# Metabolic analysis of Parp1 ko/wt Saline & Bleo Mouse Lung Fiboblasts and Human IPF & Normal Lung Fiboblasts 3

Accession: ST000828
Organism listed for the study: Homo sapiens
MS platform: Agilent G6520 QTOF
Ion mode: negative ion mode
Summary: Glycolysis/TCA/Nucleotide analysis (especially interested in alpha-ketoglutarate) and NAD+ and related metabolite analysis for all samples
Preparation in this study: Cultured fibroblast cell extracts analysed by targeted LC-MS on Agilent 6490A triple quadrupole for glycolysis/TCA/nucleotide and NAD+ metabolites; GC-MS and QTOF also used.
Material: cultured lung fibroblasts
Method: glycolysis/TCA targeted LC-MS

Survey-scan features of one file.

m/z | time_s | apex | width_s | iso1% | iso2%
347.088 | 1825 | 5.9e2 | 16 | - | -
261.133 | 1825 | 5.8e2 | 6 | - | -
152.934 | 1826 | 5.7e2 | 8 | - | -
209.935 | 1826 | 5.7e2 | 8 | - | -
132.996 | 1827 | 7.6e2 | 16 | - | -
281.247 | 1828 | 1.2e3 | 77 | - | -
325.020 | 1829 | 8.6e2 | 22 | - | -
796.021 | 1831 | 1.6e3 | 6 | - | -
1046.003 | 1831 | 1.2e3 | 44 | - | -
262.061 | 1831 | 1.1e3 | 10 | - | -
603.956 | 1831 | 1.1e3 | 15 | - | -
1034.989 | 1831 | 1.1e3 | 152 | - | -
828.988 | 1831 | 1.0e3 | 7 | - | -
183.007 | 1831 | 9.9e2 | 6 | - | -
357.930 | 1831 | 8.9e2 | 16 | - | -
999.017 | 1831 | 8.6e2 | 46 | - | -
303.229 | 1831 | 8.6e2 | 21 | - | -
223.019 | 1831 | 8.4e2 | 33 | - | -
195.034 | 1831 | 8.1e2 | 11 | - | -
709.935 | 1831 | 7.8e2 | 14 | - | -
1010.021 | 1831 | 7.6e2 | 14 | - | -
707.997 | 1831 | 7.0e2 | 31 | - | -
989.022 | 1831 | 6.0e2 | 7 | - | -
608.101 | 1831 | 6.0e2 | 51 | - | -
339.028 | 1831 | 6.0e2 | 9 | - | -
176.988 | 1833 | 1.1e3 | 18 | - | -
121.034 | 1833 | 8.1e2 | 10 | - | -
112.987 | 1833 | 6.4e2 | 6 | - | -
299.203 | 1834 | 5.6e2 | 11 | - | -
288.909 | 1836 | 6.1e2 | 12 | - | -
271.085 | 1837 | 9.3e2 | 79 | - | -
345.085 | 1837 | 8.1e2 | 10 | - | -
265.149 | 1837 | 7.6e2 | 31 | - | -
711.478 | 1838 | 6.9e2 | 9 | - | -
174.955 | 1840 | 9.7e2 | 6 | - | -
299.001 | 1840 | 8.4e2 | 33 | - | -
135.894 | 1840 | 8.1e2 | 15 | - | -
136.931 | 1840 | 8.1e2 | 8 | - | -
248.046 | 1841 | 1.3e3 | 6 | - | -
357.933 | 1841 | 7.1e2 | 16 | - | -
